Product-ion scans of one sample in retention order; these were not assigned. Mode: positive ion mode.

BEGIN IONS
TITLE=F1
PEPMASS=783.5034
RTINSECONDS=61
783.503 999
779.544 6
602.373 7
601.369 21
586.364 6
585.376 7
404.249 9
403.245 30
END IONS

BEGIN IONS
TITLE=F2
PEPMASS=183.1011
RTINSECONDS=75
168.959 107
167.953 175
154.993 91
153.993 187
150.951 268
149.943 101
145.988 245
144.988 999
134.919 198
124.991 134
123.990 410
116.908 161
114.986 113
106.973 99
END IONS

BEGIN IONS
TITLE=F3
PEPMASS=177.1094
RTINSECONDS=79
147.004 101
146.007 529
140.010 61
136.999 91
125.011 317
118.002 164
117.002 200
116.005 999
108.996 62
107.997 71
107.001 337
101.003 241
97.996 132
END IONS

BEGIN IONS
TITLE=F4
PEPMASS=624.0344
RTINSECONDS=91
622.029 999
558.008 84
540.007 136
478.974 41
477.987 82
475.999 65
415.971 112
393.972 97
351.957 62
287.960 62
245.937 71
END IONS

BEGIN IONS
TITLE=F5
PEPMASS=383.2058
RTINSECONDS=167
381.193 58
366.198 109
365.196 258
303.122 46
267.124 46
186.119 47
185.114 999
183.066 52
181.122 44
179.110 44
169.086 68
168.077 70
154.088 50
139.073 64
END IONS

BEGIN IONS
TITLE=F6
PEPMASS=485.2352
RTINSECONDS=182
485.236 999
483.342 216
483.157 166
467.316 146
466.313 346
449.307 182
448.305 143
431.294 176
430.295 340
413.289 154
412.284 372
337.253 238
217.155 115
158.080 160
END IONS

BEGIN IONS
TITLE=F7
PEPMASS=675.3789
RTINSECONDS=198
675.379 520
320.142 58
292.149 32
195.040 50
194.045 130
193.044 999
167.062 34
165.049 63
END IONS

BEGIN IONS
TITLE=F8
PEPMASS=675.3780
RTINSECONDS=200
675.378 827
673.327 54
673.266 82
363.172 77
349.194 78
347.179 97
320.137 178
303.181 54
195.039 96
194.045 161
193.043 999
165.048 93
152.014 122
135.078 82
END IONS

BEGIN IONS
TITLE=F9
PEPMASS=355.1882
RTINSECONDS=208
355.187 999
353.307 51
337.177 114
END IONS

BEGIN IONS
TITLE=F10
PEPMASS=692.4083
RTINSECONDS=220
692.414 217
622.385 46
480.293 44
479.289 229
478.289 999
343.195 39
237.111 172
END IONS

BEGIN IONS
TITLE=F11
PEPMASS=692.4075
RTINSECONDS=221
692.405 286
480.292 59
479.290 302
478.288 999
435.279 49
408.260 34
237.108 174
END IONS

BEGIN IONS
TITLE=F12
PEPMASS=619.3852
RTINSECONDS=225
619.382 999
558.008 176
540.011 452
475.994 235
455.978 268
413.980 387
337.103 195
331.955 444
274.928 292
244.925 311
205.121 206
114.128 769
END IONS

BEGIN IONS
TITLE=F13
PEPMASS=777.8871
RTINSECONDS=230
759.420 110
758.411 167
439.198 114
438.196 305
437.190 999
415.213 104
398.686 158
370.180 90
364.276 160
362.270 92
361.212 160
164.107 235
150.092 138
119.087 238
END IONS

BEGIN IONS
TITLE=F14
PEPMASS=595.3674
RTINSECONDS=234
595.366 999
552.390 74
551.381 144
391.262 41
END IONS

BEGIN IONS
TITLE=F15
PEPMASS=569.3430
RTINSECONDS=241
569.344 999
225.129 86
224.129 443
214.137 39
170.114 72
140.069 68
112.082 41
END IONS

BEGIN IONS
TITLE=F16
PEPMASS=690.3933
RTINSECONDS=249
690.393 273
525.304 52
479.345 71
479.289 354
478.445 30
478.290 999
427.235 43
394.235 52
349.209 38
235.093 62
END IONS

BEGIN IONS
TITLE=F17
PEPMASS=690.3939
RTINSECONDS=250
690.395 352
526.304 64
525.306 148
479.291 320
478.289 999
235.095 131
214.939 33
END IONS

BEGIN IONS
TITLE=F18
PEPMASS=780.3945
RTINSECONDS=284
780.395 999
723.374 36
705.371 18
678.363 28
677.366 45
658.282 31
644.297 18
642.293 27
533.239 23
461.235 29
411.169 20
342.139 35
299.097 32
164.106 18
END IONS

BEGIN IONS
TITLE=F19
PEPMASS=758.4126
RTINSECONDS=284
758.412 999
540.326 62
539.325 138
442.270 70
320.158 104
302.151 47
289.155 38
245.129 127
223.105 77
220.169 173
217.134 187
165.111 66
164.107 460
126.055 61
END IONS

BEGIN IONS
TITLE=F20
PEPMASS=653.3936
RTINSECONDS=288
653.394 999
635.376 143
536.349 132
518.341 133
410.253 107
391.241 179
340.202 107
296.144 267
241.101 126
200.109 117
128.104 121
126.037 141
113.096 160
100.111 113
END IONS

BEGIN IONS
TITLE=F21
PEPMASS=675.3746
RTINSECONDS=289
675.377 999
605.332 68
587.338 41
586.326 45
509.406 45
507.228 80
481.232 43
480.235 57
479.228 150
410.191 54
409.188 146
363.194 44
281.092 63
180.060 41
END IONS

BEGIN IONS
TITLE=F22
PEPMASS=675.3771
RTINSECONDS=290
675.378 999
606.341 29
605.335 73
508.225 24
507.221 88
503.310 29
480.234 35
479.229 136
431.233 24
410.190 32
409.187 90
390.182 36
235.089 63
180.062 47
END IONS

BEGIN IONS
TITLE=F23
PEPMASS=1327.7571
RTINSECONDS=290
678.366 41
677.378 132
676.486 35
676.380 316
675.378 999
END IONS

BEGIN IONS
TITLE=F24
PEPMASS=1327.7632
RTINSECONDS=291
678.379 53
677.380 150
676.379 325
675.377 999
END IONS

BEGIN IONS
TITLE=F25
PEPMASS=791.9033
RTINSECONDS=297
791.906 187
773.430 124
772.432 257
719.380 69
451.237 49
450.235 90
407.691 68
407.190 49
406.692 131
406.192 440
405.690 999
368.176 55
289.153 72
164.109 85
END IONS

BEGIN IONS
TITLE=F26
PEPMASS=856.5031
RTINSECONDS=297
856.505 999
853.532 93
836.542 64
835.524 58
810.364 103
772.458 191
771.451 284
672.399 70
545.273 98
532.304 53
527.255 64
323.233 87
320.197 53
237.154 64
END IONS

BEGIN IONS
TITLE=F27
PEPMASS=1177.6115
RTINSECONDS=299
796.420 35
795.425 37
794.418 46
792.910 58
792.408 82
791.902 245
791.401 176
407.686 36
407.186 50
406.691 215
406.192 561
405.692 999
401.359 35
399.357 46
END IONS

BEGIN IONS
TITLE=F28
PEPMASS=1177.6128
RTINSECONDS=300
792.404 87
791.901 156
791.399 198
407.690 42
407.193 37
406.691 155
406.192 368
405.691 999
END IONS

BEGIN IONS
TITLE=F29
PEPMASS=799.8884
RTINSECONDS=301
797.420 531
796.416 999
795.413 380
720.366 63
415.181 67
414.680 81
414.177 177
413.677 326
376.663 103
376.160 193
363.159 49
257.128 114
229.134 54
180.104 49
END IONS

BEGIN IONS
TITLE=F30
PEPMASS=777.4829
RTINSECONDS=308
775.436 219
774.435 551
773.432 999
582.336 130
485.282 113
452.245 93
451.241 256
450.239 155
290.159 116
289.154 142
190.086 157
165.110 187
164.107 395
126.055 99
END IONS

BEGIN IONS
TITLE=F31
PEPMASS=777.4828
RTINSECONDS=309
775.437 198
774.434 553
773.430 999
582.335 113
485.283 88
452.245 85
451.242 263
450.236 156
290.159 115
289.155 179
190.086 136
165.111 131
164.107 486
126.055 111
END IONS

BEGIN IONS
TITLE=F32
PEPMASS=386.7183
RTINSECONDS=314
289.154 127
248.163 413
226.127 104
221.173 214
220.169 938
220.138 90
196.107 97
193.101 101
165.110 219
164.107 999
162.092 116
134.096 421
121.100 278
98.059 127
END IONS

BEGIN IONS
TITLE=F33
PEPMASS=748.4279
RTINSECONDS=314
748.428 999
450.237 166
432.286 123
289.154 150
259.142 76
196.170 135
190.087 200
165.109 94
164.107 639
163.095 80
162.090 248
134.097 101
126.055 116
98.060 78
END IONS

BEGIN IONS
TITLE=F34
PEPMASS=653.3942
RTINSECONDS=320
653.395 999
635.379 125
564.345 74
518.338 79
408.228 71
391.239 131
296.142 130
270.165 84
227.121 82
200.112 107
169.044 81
126.038 110
113.097 99
100.110 83
END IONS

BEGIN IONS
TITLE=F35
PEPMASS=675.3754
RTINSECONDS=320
675.377 999
587.332 72
586.326 72
436.174 53
435.166 124
405.671 42
END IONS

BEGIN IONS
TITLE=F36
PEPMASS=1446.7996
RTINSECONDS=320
797.424 61
796.412 100
795.411 460
795.301 30
794.411 999
677.375 102
676.380 285
675.375 647
END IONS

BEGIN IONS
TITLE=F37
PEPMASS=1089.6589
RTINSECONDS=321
796.482 49
796.419 195
795.412 542
794.408 999
END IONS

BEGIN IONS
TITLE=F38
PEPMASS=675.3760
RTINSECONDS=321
675.376 999
586.327 65
519.266 46
508.238 57
507.239 42
480.227 49
479.227 95
477.238 45
435.170 54
431.227 59
394.166 36
307.159 64
END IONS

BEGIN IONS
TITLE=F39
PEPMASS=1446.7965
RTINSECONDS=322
796.418 105
795.516 41
795.414 378
794.408 806
678.381 34
677.379 143
676.379 402
675.376 999
654.396 36
END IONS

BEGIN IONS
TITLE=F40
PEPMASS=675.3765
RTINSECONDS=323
675.377 999
587.335 16
586.328 26
519.260 27
508.225 23
507.225 54
480.236 22
479.228 45
435.164 19
431.231 17
409.187 22
390.183 23
235.087 29
180.063 15
END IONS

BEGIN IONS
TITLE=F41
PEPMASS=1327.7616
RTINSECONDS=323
678.377 33
677.380 113
676.380 384
675.377 999
END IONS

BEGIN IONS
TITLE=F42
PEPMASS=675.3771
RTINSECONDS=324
675.377 999
587.333 10
586.326 37
519.261 21
508.229 22
507.225 58
480.238 11
479.230 52
477.235 12
435.167 22
409.186 16
235.087 13
180.064 10
169.041 10
END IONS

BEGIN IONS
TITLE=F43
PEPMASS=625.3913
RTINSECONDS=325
625.394 999
623.031 131
622.445 40
622.024 122
540.997 36
540.003 89
273.127 36
END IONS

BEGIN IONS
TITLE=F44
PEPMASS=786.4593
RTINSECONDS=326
786.454 166
773.432 373
772.427 999
484.279 70
456.281 85
450.239 146
289.153 200
272.154 79
248.165 95
245.166 117
220.171 64
190.086 118
164.106 398
134.097 79
END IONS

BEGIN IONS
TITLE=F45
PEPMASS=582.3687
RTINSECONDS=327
582.369 999
566.428 101
230.116 57
228.179 49
227.173 106
199.182 71
199.085 50
171.066 68
END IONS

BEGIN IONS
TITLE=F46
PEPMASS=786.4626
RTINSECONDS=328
786.461 121
773.429 289
772.426 999
484.278 145
481.283 63
456.284 118
450.240 94
289.155 184
259.142 112
237.122 67
190.085 151
164.106 508
162.091 134
126.055 58
END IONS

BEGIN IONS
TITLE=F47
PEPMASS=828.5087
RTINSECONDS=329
828.506 999
808.540 61
773.443 52
744.459 62
743.451 180
725.447 57
660.399 71
659.395 131
658.386 49
289.174 60
END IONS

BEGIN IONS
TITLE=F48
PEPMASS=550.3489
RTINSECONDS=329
550.348 999
522.350 85
405.697 69
371.251 187
301.184 76
300.183 346
282.169 71
257.188 111
228.158 428
210.148 270
200.163 358
182.152 66
144.099 83
135.083 67
END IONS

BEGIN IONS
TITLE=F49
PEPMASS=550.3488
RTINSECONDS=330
550.346 999
522.357 59
406.189 86
372.252 59
371.256 148
300.182 210
228.160 287
211.151 105
210.150 208
200.163 286
183.154 85
182.156 94
166.084 89
144.102 67
END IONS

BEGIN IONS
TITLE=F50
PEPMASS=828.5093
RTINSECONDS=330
828.508 999
808.522 101
807.538 74
756.462 74
745.453 83
744.461 89
743.458 177
725.449 57
660.406 90
659.395 145
658.387 141
519.312 63
447.256 73
189.128 76
END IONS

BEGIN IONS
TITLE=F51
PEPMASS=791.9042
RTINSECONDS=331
774.435 179
773.432 508
772.430 999
582.334 58
581.334 149
484.281 59
451.242 183
450.239 534
406.192 85
405.691 192
289.155 183
190.086 63
164.107 261
126.054 54
END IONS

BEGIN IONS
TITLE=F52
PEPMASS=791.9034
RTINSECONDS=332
789.456 57
788.451 116
774.434 171
773.432 535
772.430 999
581.333 130
451.242 222
450.240 481
406.193 89
405.692 168
290.159 70
289.156 170
190.087 75
164.107 288
END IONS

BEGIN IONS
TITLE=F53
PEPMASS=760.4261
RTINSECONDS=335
760.426 999
542.334 114
541.336 198
444.286 184
436.217 81
320.160 168
302.146 99
245.129 114
222.185 347
217.133 207
165.110 97
164.106 543
126.054 82
123.115 128
END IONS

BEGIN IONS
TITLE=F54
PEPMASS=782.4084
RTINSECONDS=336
782.406 967
498.289 212
453.273 205
450.240 478
406.690 220
405.689 212
361.231 427
290.157 188
289.154 276
259.150 204
190.087 344
164.106 999
162.089 325
134.096 297
END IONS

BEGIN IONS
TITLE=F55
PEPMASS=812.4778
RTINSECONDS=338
812.478 999
810.420 29
810.406 23
809.432 60
808.526 30
808.424 49
768.444 28
750.474 43
718.395 21
711.430 41
694.425 29
693.421 43
690.370 60
448.239 19
END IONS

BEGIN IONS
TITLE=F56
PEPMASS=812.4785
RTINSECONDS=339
812.478 999
810.414 31
809.429 117
808.539 28
808.424 62
768.453 24
751.479 22
750.474 29
712.431 25
694.419 24
693.419 45
690.367 33
288.155 36
134.096 23
END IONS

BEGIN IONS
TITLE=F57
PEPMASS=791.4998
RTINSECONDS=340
791.500 212
774.435 297
773.429 651
772.427 999
719.377 359
581.337 163
456.288 230
424.280 218
405.694 184
283.202 206
220.169 167
164.107 652
162.092 218
134.098 186
END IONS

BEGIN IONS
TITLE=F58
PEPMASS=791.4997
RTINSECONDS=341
773.429 530
772.427 999
720.381 231
719.380 356
461.241 222
456.284 195
450.238 222
439.262 199
289.152 237
190.086 327
164.107 880
162.091 211
134.096 224
126.054 185
END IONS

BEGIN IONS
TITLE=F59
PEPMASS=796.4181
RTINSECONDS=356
796.424 999
794.411 122
723.399 23
722.398 51
721.389 76
693.398 28
673.311 28
464.267 30
463.253 29
424.286 20
356.157 31
354.136 20
228.062 23
164.108 20
END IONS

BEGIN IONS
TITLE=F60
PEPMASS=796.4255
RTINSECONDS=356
796.426 999
794.410 33
723.392 14
722.399 49
721.394 69
693.400 27
672.302 26
656.308 14
547.251 14
464.259 12
463.257 29
406.698 14
356.160 30
164.105 20
END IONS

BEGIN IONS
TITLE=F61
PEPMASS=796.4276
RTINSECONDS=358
796.427 999
793.917 10
722.396 22
721.394 59
693.399 14
672.299 12
656.302 14
547.253 10
463.258 19
407.199 20
406.699 33
369.181 11
356.160 17
164.107 16
END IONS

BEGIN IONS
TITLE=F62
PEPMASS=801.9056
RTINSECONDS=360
799.430 318
798.431 999
797.421 398
790.485 44
437.269 45
424.276 66
416.688 58
415.686 58
415.189 122
414.684 199
414.186 56
386.175 45
377.163 119
363.172 51
END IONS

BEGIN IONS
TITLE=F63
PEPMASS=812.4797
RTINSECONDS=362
812.481 999
794.466 16
792.499 15
791.500 12
768.456 12
751.482 14
750.475 24
694.421 26
693.419 47
691.370 10
690.365 24
434.229 11
288.158 11
283.201 11
END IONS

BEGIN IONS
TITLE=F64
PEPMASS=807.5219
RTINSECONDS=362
792.500 159
791.498 649
790.497 999
693.419 82
425.284 219
424.280 655
312.198 107
311.196 572
297.218 52
284.204 170
283.202 942
214.144 253
198.113 87
180.102 158
END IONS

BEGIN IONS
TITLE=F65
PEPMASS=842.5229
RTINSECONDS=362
842.524 999
822.558 56
821.540 71
804.537 62
758.477 179
757.473 199
756.451 51
740.460 47
673.413 131
672.404 66
661.383 50
574.332 50
324.233 65
100.112 57
END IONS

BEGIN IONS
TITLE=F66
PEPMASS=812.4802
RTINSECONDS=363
812.480 999
794.467 14
792.501 15
791.498 21
768.452 12
751.480 12
750.476 23
694.423 33
693.420 37
690.368 22
434.223 12
288.158 12
284.205 15
283.201 15
END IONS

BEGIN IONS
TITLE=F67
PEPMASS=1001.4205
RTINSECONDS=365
1001.424 999
997.460 117
729.296 93
725.298 120
643.263 107
557.221 142
554.225 144
553.230 135
471.183 180
467.189 178
453.170 85
381.148 104
367.138 90
155.073 92
END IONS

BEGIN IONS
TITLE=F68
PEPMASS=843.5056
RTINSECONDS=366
843.505 999
773.466 23
772.461 33
758.475 38
757.470 77
740.468 14
739.455 14
726.456 18
721.393 19
674.417 23
673.415 47
672.405 28
483.259 15
447.256 16
END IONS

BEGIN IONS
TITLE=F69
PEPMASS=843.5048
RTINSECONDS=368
843.502 999
772.460 41
759.470 16
758.470 59
757.467 89
740.466 13
739.463 19
726.456 17
721.388 12
674.414 21
673.410 57
672.404 44
533.332 19
447.252 23
END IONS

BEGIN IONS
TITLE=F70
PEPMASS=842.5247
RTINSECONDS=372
842.524 999
822.541 24
821.542 21
803.533 19
759.474 27
758.472 66
757.471 136
740.458 16
739.464 46
674.418 40
673.412 92
672.408 50
533.327 32
447.258 16
END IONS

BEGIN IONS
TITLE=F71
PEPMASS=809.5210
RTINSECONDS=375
809.520 209
806.521 205
791.497 481
790.497 999
693.423 280
547.375 385
451.279 220
424.279 567
311.199 204
284.208 241
283.200 623
214.143 310
180.102 209
100.113 234
END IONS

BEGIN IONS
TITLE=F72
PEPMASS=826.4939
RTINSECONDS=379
826.495 999
824.528 24
823.527 28
822.528 51
809.491 26
808.483 22
806.517 22
782.466 30
764.496 49
725.443 27
707.430 50
704.382 31
448.247 35
326.214 22
END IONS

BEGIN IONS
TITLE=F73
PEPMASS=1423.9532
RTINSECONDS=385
727.451 53
726.447 317
725.446 999
720.489 100
705.468 74
704.467 260
703.464 704
456.308 40
END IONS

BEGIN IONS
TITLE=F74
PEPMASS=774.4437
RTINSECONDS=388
774.441 999
458.310 90
450.239 322
289.156 117
259.143 93
237.122 161
222.187 207
196.133 107
190.086 176
164.107 776
162.092 303
134.096 256
126.053 98
98.059 116
END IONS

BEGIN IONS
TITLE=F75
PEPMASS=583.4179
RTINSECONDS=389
583.417 999
583.324 46
END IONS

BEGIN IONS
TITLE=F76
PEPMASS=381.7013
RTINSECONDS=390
363.309 104
197.126 42
196.125 99
195.123 999
177.113 63
133.088 64
END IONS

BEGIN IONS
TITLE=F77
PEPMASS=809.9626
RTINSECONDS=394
807.519 349
806.519 999
805.517 355
440.303 353
439.300 536
438.296 381
421.734 128
326.215 250
325.212 257
299.224 138
298.221 263
297.218 355
228.158 137
194.116 114
END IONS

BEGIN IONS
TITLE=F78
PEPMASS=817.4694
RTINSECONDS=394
804.513 420
802.532 174
548.377 250
547.374 999
452.283 154
451.281 718
438.296 413
401.276 291
325.211 118
321.205 108
298.214 97
274.176 96
179.143 112
100.113 327
END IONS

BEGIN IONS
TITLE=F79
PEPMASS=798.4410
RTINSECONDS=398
798.442 999
796.485 721
724.410 32
723.409 52
695.409 31
670.380 30
669.379 50
547.252 34
465.270 49
438.291 54
228.157 34
182.117 31
172.132 50
140.070 31
END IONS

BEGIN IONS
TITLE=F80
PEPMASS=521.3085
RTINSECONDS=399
521.308 999
519.373 31
518.378 35
409.181 50
315.138 51
289.142 48
170.053 48
END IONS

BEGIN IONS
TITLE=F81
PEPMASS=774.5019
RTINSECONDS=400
774.501 381
460.315 55
450.237 63
289.154 63
224.200 82
214.144 199
197.136 153
196.134 999
194.118 230
190.087 74
164.107 389
162.090 112
134.096 58
126.054 73
END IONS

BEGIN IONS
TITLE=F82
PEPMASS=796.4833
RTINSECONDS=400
796.482 999
780.514 12
778.464 14
777.463 26
776.457 17
724.417 13
723.408 19
670.389 15
669.385 61
465.270 15
258.117 13
237.126 14
182.113 21
164.107 26
END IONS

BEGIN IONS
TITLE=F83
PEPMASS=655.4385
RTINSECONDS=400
655.439 213
652.351 40
299.130 75
298.129 259
297.127 999
271.131 52
270.133 159
269.133 623
202.069 42
201.070 246
166.121 90
142.032 120
141.071 40
100.111 89
END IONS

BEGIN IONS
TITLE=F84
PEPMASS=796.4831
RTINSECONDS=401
796.482 999
780.511 21
777.460 21
776.453 15
723.402 14
695.416 15
670.387 21
669.380 40
465.266 14
438.296 14
325.209 16
297.216 15
228.160 21
164.106 29
END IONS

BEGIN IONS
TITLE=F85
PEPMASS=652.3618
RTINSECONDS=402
299.128 64
298.130 217
297.128 999
270.134 89
269.133 512
201.069 141
166.122 53
142.033 105
100.111 57
END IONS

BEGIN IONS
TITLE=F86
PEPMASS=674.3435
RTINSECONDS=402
674.343 999
628.350 53
447.251 62
446.254 95
410.156 71
409.162 87
408.155 282
388.211 40
362.170 87
289.180 54
267.123 61
181.054 43
180.062 100
165.019 53
END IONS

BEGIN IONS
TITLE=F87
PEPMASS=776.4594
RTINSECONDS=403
776.459 999
774.500 625
460.319 149
450.238 205
289.153 119
224.199 145
214.144 198
197.137 153
196.133 898
194.118 218
190.087 186
164.107 674
162.091 228
134.096 124
END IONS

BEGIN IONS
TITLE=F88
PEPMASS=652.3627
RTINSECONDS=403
299.126 70
298.130 227
297.127 999
271.134 35
270.135 88
269.132 506
201.069 164
193.131 56
166.123 41
143.036 31
142.032 128
100.111 64
END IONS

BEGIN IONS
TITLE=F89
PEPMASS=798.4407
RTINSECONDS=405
798.441 999
796.482 688
780.497 34
777.467 41
724.466 32
724.409 38
723.407 70
465.271 51
438.298 33
407.706 32
356.162 35
297.216 72
228.155 57
164.108 41
END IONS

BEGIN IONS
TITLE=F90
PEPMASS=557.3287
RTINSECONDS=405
557.331 999
353.262 32
END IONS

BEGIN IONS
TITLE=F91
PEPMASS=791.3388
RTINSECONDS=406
791.339 999
789.455 31
789.342 810
777.454 48
776.461 68
680.259 36
679.258 115
678.253 258
677.261 92
676.255 242
368.068 30
297.218 38
224.201 39
220.093 58
END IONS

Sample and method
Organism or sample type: Cyanobacteria
Mass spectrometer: maXis
Project: Cyanobacteria Plate 32 33 34
